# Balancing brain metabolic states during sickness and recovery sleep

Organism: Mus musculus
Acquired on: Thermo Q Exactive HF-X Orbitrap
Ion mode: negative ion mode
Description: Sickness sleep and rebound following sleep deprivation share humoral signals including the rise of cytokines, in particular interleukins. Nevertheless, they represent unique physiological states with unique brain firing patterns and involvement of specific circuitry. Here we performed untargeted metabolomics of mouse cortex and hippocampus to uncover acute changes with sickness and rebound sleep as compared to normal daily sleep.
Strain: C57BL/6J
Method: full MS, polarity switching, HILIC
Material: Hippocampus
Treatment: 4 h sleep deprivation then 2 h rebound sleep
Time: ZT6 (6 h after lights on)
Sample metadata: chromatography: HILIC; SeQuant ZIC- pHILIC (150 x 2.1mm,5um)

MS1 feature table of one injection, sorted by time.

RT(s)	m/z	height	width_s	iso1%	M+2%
168	198.078	1.6e6	6	-	-
168	134.072	1.6e6	6	-	-
168	116.025	1.5e6	6	-	-
168	161.083	1.4e6	6	-	-
168	213.089	1.3e6	6	13	-
168	189.078	1.2e6	6	-	-
168	174.078	1.1e6	6	-	-
168	200.094	1.1e6	6	-	-
168	149.047	1.1e6	6	-	-
168	154.087	1.0e6	30	-	-
168	119.061	8.6e5	6	-	-
168	185.083	8.4e5	4	-	-
168	89.014	8.2e5	4	-	-
168	204.089	7.6e5	4	-	-
168	216.089	7.5e5	6	-	-
168	210.078	7.0e5	4	-	-
168	156.057	7.0e5	4	-	-
168	135.056	7.0e5	7	-	-
168	187.062	6.5e5	9	-	-
168	188.094	6.4e5	6	-	-
168	142.041	6.4e5	9	-	-
168	183.067	6.3e5	6	-	-
168	158.072	6.0e5	7	-	-
168	201.089	6.0e5	4	-	-
168	239.105	5.8e5	4	-	-
168	173.047	5.3e5	6	-	-
168	140.046	5.2e5	6	-	-
168	164.083	5.2e5	24	-	-
168	196.063	5.0e5	4	-	-
168	187.073	4.9e5	8	-	-
168	191.094	4.6e5	7	-	-
168	176.083	4.4e5	6	-	-
168	155.036	4.4e5	12	-	-
168	143.036	4.4e5	10	-	-
168	252.100	4.3e5	15	-	-
168	169.052	4.2e5	13	-	-
168	119.036	4.2e5	9	-	-
168	197.083	3.9e5	13	-	-
168	117.046	3.9e5	6	-	-
168	94.030	3.6e5	24	-	-
168	230.105	3.5e5	15	-	-
168	203.094	3.5e5	12	-	-
168	176.058	3.4e5	4	-	-
168	149.083	3.4e5	4	-	-
168	179.094	3.4e5	11	-	-
168	255.100	3.4e5	16	-	-
170	69.009	6.5e5	11	-	-
170	116.934	4.6e5	48	-	-
171	68.014	8.0e5	12	-	-
172	82.041	4.5e6	13	-	-
172	92.025	4.1e6	8	-	-
172	121.052	3.3e6	6	-	-
172	163.062	3.1e6	6	6	-
172	134.036	2.5e6	6	-	-
172	186.078	2.5e6	6	-	-
172	157.052	2.5e6	4	-	-
172	159.068	2.2e6	4	-	-
172	148.052	2.2e6	9	6	-
172	111.056	1.9e6	18	-	-
172	172.063	1.9e6	4	-	-
172	122.036	1.7e6	9	-	-
172	138.067	1.6e6	15	-	-
172	82.030	1.3e6	15	-	-
172	116.025	1.3e6	4	-	-
172	99.020	1.1e6	13	-	-
172	96.057	1.1e6	4	-	-
172	175.062	1.1e6	6	-	-
172	162.078	1.1e6	6	-	-
172	162.067	1.1e6	4	-	-
172	90.010	1.1e6	6	-	-
172	134.060	9.1e5	4	-	-
172	104.025	8.9e5	4	-	-
172	325.184	8.6e5	26	19	-
172	108.020	8.1e5	15	-	-
172	225.089	7.8e5	6	-	-
172	93.009	7.2e5	10	-	-
172	212.094	6.6e5	4	-	-
172	184.063	6.6e5	6	-	-
172	148.063	6.4e5	6	-	-
172	202.073	6.2e5	11	-	-
172	190.073	6.1e5	6	-	-
172	161.047	6.1e5	4	-	-
172	165.078	5.5e5	15	-	-
172	185.083	5.3e5	6	-	-
172	158.046	5.3e5	9	-	-
172	237.089	5.2e5	10	-	-
172	114.019	5.1e5	16	-	-
172	117.021	4.8e5	4	-	-
172	210.078	4.7e5	4	-	-
172	135.031	4.7e5	6	-	-
172	227.105	4.6e5	4	-	-
172	160.051	4.5e5	11	-	-
172	146.036	4.5e5	4	-	-
172	214.073	4.4e5	10	-	-
172	173.047	4.4e5	10	-	-
172	199.074	4.2e5	15	-	-
172	211.074	4.2e5	7	-	-
172	65.998	4.2e5	12	-	-
172	66.010	4.0e5	13	-	-
172	189.089	4.0e5	16	-	-
172	97.004	3.9e5	10	-	-
172	147.031	3.8e5	4	-	-
172	151.062	3.7e5	19	-	-
172	176.083	3.6e5	10	-	-
172	67.030	3.5e5	11	-	-
172	243.100	3.4e5	16	-	-
172	174.067	3.3e5	10	-	-
173	133.992	3.4e6	4	-	-
173	135.945	3.2e6	15	-	-
173	248.080	2.0e6	21	28	-
173	190.054	1.4e6	9	17	-
173	114.936	1.0e6	24	-	-
173	126.031	9.8e5	43	-	-
173	241.072	5.7e5	24	-	-
173	239.140	5.2e5	44	-	-
173	80.965	5.0e5	9	-	-
173	297.153	4.2e5	34	-	-
175	87.008	4.3e6	8	-	-
175	208.065	1.4e6	6	-	-
175	103.040	1.3e6	10	-	-
175	137.940	1.1e6	17	-	-
175	311.168	8.5e5	29	-	-
175	136.991	7.6e5	7	-	-
175	478.294	6.7e5	12	-	-
175	500.278	6.4e5	16	30	-
175	279.163	4.2e5	39	-	-
175	480.309	3.9e5	15	22	-
175	177.023	3.6e5	6	-	-
176	582.342	1.3e6	7	26	-
176	452.278	1.1e6	6	25	-
176	584.357	8.3e5	6	-	-
176	451.090	6.1e5	7	-	-
176	437.267	5.4e5	7	-	-
176	158.082	4.9e5	7	-	-
176	241.996	4.5e5	4	-	-
176	273.091	4.2e5	6	-	-
176	178.067	3.7e5	6	-	-
176	190.018	3.2e5	4	-	-
177	129.019	4.6e6	4	-	-
177	133.052	3.6e6	4	-	-
177	469.100	3.5e6	4	11	-
177	143.035	3.2e6	4	-	-
177	147.068	2.3e6	6	-	-
177	435.251	2.2e6	6	26	-
177	103.004	2.2e6	3	-	-
177	129.056	1.7e6	6	-	-
177	157.052	1.6e6	4	-	-
177	133.087	1.5e6	4	-	-
177	137.035	1.4e6	4	-	-
177	159.068	1.4e6	4	-	-
177	171.068	1.4e6	7	-	-
177	131.035	1.3e6	4	-	-
177	494.325	1.2e6	4	-	-
177	113.035	1.1e6	4	-	-
177	152.046	8.0e5	6	-	-
177	170.082	7.3e5	3	-	-
177	226.108	7.3e5	4	-	-
177	468.104	7.3e5	6	-	-
177	122.072	7.1e5	6	-	-
177	98.025	6.9e5	36	-	-
177	201.124	6.5e5	4	-	-
177	159.102	6.3e5	4	-	-
177	308.163	6.1e5	4	-	-
177	464.278	5.8e5	4	-	-
177	261.134	5.0e5	4	-	-
177	253.217	4.5e5	66	-	-
177	94.041	4.4e5	18	-	-
177	188.057	4.3e5	10	-	-
177	201.077	4.3e5	4	-	-
177	127.051	4.1e5	25	-	-
177	322.106	3.8e5	6	-	-
177	215.092	3.6e5	8	-	-
177	152.072	3.5e5	6	-	-
177	93.046	3.4e5	12	-	-
177	139.040	3.3e5	8	-	-
177	111.045	3.3e5	9	-	-
178	115.040	3.2e6	4	-	-
178	134.047	2.9e6	4	-	-
178	132.012	2.1e6	4	-	-
178	111.009	2.0e6	4	-	-
178	130.051	1.6e6	3	-	-
178	99.009	1.4e6	4	-	-
178	275.088	1.2e6	3	-	-
178	111.020	1.1e6	4	-	-
178	86.025	1.1e6	17	-	-
178	143.071	1.1e6	4	-	-
178	101.024	9.7e5	51	-	-
178	241.083	9.7e5	6	-	-
178	160.061	9.5e5	4	-	-
178	131.071	9.1e5	4	-	-
178	227.587	9.0e5	3	43	-
178	770.924	7.5e5	3	92	-
178	156.067	7.3e5	4	-	-
178	136.019	7.1e5	3	-	-
178	205.035	6.1e5	3	-	-
178	113.024	5.9e5	6	-	-
178	213.012	5.3e5	3	-	-
178	165.056	5.3e5	3	-	-
178	568.268	4.8e5	6	-	-
178	185.082	4.6e5	6	-	-
178	251.104	4.6e5	6	-	-
178	145.014	3.7e5	6	-	-
178	103.999	3.7e5	7	-	-
178	159.031	3.4e5	16	-	-
179	152.534	2.1e6	4	15	-
179	151.051	1.1e6	4	-	-
179	306.076	9.0e5	6	-	-
179	474.191	3.5e5	3	-	-
180	107.036	2.1e6	4	-	-
180	112.015	3.9e5	9	-	-
181	96.970	1.8e6	18	-	-
181	378.241	1.5e6	7	17	-
181	432.181	6.8e5	9	22	-
181	88.040	4.3e5	20	-	-
182	115.076	4.7e6	17	-	-
182	157.123	4.2e6	19	-	-
182	138.020	2.9e6	6	-	-
182	76.970	5.8e5	44	-	-
186	96.969	1.8e6	50	-	-
187	143.108	3.2e6	9	-	-
187	191.020	1.8e6	12	-	-
187	146.082	3.5e5	20	-	-
188	145.052	5.5e5	10	-	-
189	91.029	2.0e6	6	-	-
189	187.042	1.3e6	6	-	-
190	138.020	3.2e6	7	-	-
192	129.092	2.5e6	49	-	-
192	91.030	9.9e5	4	-	-
192	133.052	5.8e5	8	-	-
192	96.977	5.3e5	35	-	-
192	89.039	5.3e5	10	-	-
192	131.036	4.0e5	8	-	-
194	157.123	4.3e6	8	-	-
194	89.031	3.0e6	7	-	-
194	89.017	2.4e6	4	-	-
195	89.018	3.1e6	6	-	-
196	168.014	3.4e5	15	-	-
197	128.035	2.1e6	34	7	-
198	157.123	3.7e6	22	-	-
198	187.042	2.2e6	9	-	-
198	84.009	1.1e6	44	-	-
200	143.108	3.1e6	31	-	-
200	353.145	7.8e5	10	-	-
204	111.020	4.0e6	8	5	-
204	83.025	1.4e6	8	-	-
204	109.041	1.3e6	4	-	-
204	89.040	1.1e6	7	-	-
204	107.036	9.4e5	7	-	-
204	132.056	7.3e5	9	-	-
204	82.041	6.3e5	4	-	-
204	145.052	6.1e5	6	-	-
204	148.051	5.7e5	7	-	-
204	133.052	5.4e5	9	-	-
204	136.051	5.3e5	4	-	-
204	163.062	5.2e5	7	-	-
204	120.057	3.7e5	8	-	-
205	101.061	4.1e6	19	-	-
205	89.009	1.3e6	7	-	-
205	89.019	8.7e5	6	-	-
206	89.020	2.2e6	22	-	-
206	89.039	1.2e6	4	-	-
206	236.005	7.3e5	15	-	-
207	273.076	4.4e5	15	-	-
209	87.009	3.0e6	6	-	-
209	89.269	1.3e6	15	-	-
213	87.009	4.1e6	15	-	-
213	88.780	1.1e6	17	-	-
214	186.045	3.4e6	15	-	-
214	171.139	1.5e6	168	-	-
215	106.041	3.2e6	7	-	-
215	219.175	2.8e6	24	-	-
216	288.986	4.0e5	12	-	-
218	87.045	3.7e6	27	-	-
218	89.039	2.2e6	10	-	-
218	178.018	1.4e6	14	-	-
218	188.045	9.9e5	13	-	-
218	160.061	7.2e5	15	-	-
218	289.037	6.0e5	20	-	-
219	115.076	4.1e6	5	-	-
219	129.019	3.3e6	22	-	-
219	191.020	2.7e6	33	-	-
219	377.040	5.1e5	14	-	-
219	221.012	3.3e5	9	-	-
221	107.036	5.7e5	15	-	-
222	93.034	4.0e6	31	-	-
223	135.045	5.0e5	17	-	-
224	115.076	4.5e6	11	-	-
224	157.123	3.9e6	8	-	-
224	85.029	1.0e6	39	-	-
224	223.118	5.5e5	12	-	-
225	109.041	8.4e5	8	-	-
225	132.056	4.2e5	14	-	-
226	191.019	3.2e6	7	-	-
227	73.029	2.1e6	7	-	-
227	134.047	2.1e6	8	-	-
228	91.022	4.5e6	6	-	-
228	129.019	4.3e6	8	-	-
228	101.061	4.1e6	10	-	-
228	103.040	3.4e6	8	-	-
228	89.031	1.8e6	6	-	-
230	87.045	3.7e6	9	-	-
232	90.028	4.5e6	7	-	-
232	191.020	3.6e6	6	-	-
232	103.040	3.5e6	8	4	-
232	128.035	2.2e6	6	-	-
233	157.123	4.0e6	7	-	-
233	93.034	3.8e6	31	-	-
233	85.029	1.1e6	9	-	-
233	166.993	1.1e6	51	-	-
233	239.044	9.9e5	16	-	-
234	129.019	4.4e6	7	-	-
234	121.029	4.1e6	7	-	-
235	84.009	9.8e5	10	-	-
236	73.029	2.3e6	42	4	-
236	169.017	1.1e6	6	6	-
236	166.994	1.1e6	7	-	-
236	119.035	5.0e5	32	-	-
236	96.977	4.0e5	29	-	-
237	87.045	3.8e6	25	-	-
239	121.029	4.3e6	20	-	-
239	157.123	4.0e6	12	-	-
239	138.019	3.5e6	12	-	-
239	143.108	3.2e6	18	-	-
239	129.092	2.6e6	14	-	-
240	76.970	6.0e5	63	-	-
240	417.117	3.5e5	17	21	-
241	101.061	4.2e6	12	-	-
243	135.044	4.7e5	14	-	-
243	477.177	4.2e5	17	20	-
244	266.089	2.2e6	16	10	-
244	166.994	1.3e6	5	-	-
244	541.172	3.7e5	14	25	-
244	533.186	3.6e5	12	21	-
245	448.040	4.1e5	18	-	-
249	152.002	6.5e5	11	-	-
249	121.052	3.8e5	9	-	-
250	109.041	1.2e6	6	7	-
250	107.036	1.0e6	7	-	-
250	91.030	6.8e5	6	-	-
250	132.057	6.3e5	6	-	-
250	82.041	6.2e5	5	-	-
250	92.025	5.9e5	6	-	-
250	111.056	4.3e5	6	-	-
250	136.051	4.1e5	6	-	-
250	163.062	4.0e5	7	-	-
250	148.051	3.5e5	7	-	-
250	145.052	3.5e5	8	-	-
250	120.057	3.4e5	6	-	-
250	133.052	3.3e5	7	-	-
251	138.019	3.4e6	25	-	-
252	101.061	4.3e6	10	-	-
252	143.108	3.2e6	16	-	-
252	219.175	3.0e6	26	-	-
252	294.993	6.1e5	41	-	-
252	372.970	4.6e5	36	8	-
256	85.029	1.2e6	20	-	-
257	112.051	3.6e6	8	-	-
257	135.066	3.0e6	5	-	-
257	96.970	1.7e6	36	-	-
257	116.035	6.2e5	16	-	-
259	129.092	2.5e6	29	-	-
259	115.040	8.8e5	35	7	-
259	76.970	5.4e5	8	-	-
259	96.977	4.2e5	29	-	-
261	91.040	1.7e6	6	-	-
261	285.074	1.2e6	17	-	-
262	106.041	2.2e6	5	-	-
262	315.085	1.0e6	18	12	-
264	91.030	3.5e5	6	-	-
266	174.041	2.1e6	56	-	-
268	130.041	3.6e5	5	-	-
269	121.029	4.0e6	8	-	-
269	91.040	3.2e6	15	4	-
270	101.061	4.3e6	18	-	-
270	157.123	4.3e6	22	-	-
270	143.108	3.2e6	9	-	-
270	219.175	3.0e6	20	-	-
270	239.040	1.5e6	26	-	-
270	335.079	8.1e5	26	-	-
270	238.043	3.8e5	21	-	-
271	135.079	8.1e5	6	-	-
271	151.040	7.5e5	102	-	-
273	163.062	4.4e6	4	-	-
273	134.036	4.0e6	4	4	-
273	124.051	3.8e6	4	-	-
273	133.052	3.7e6	4	-	-
273	122.036	3.4e6	6	-	-
273	92.025	3.1e6	4	-	-
273	147.068	2.9e6	6	-	-
273	150.067	2.8e6	4	-	-
273	120.057	2.7e6	4	-	-
273	123.056	2.4e6	4	-	-
273	110.036	2.1e6	4	-	-
273	95.025	2.1e6	4	-	-
273	118.041	2.0e6	6	-	-
273	108.020	2.0e6	8	-	-
273	130.041	1.8e6	4	-	-
273	177.078	1.8e6	7	-	-
273	68.014	1.7e6	7	-	-
273	125.036	1.7e6	6	-	-
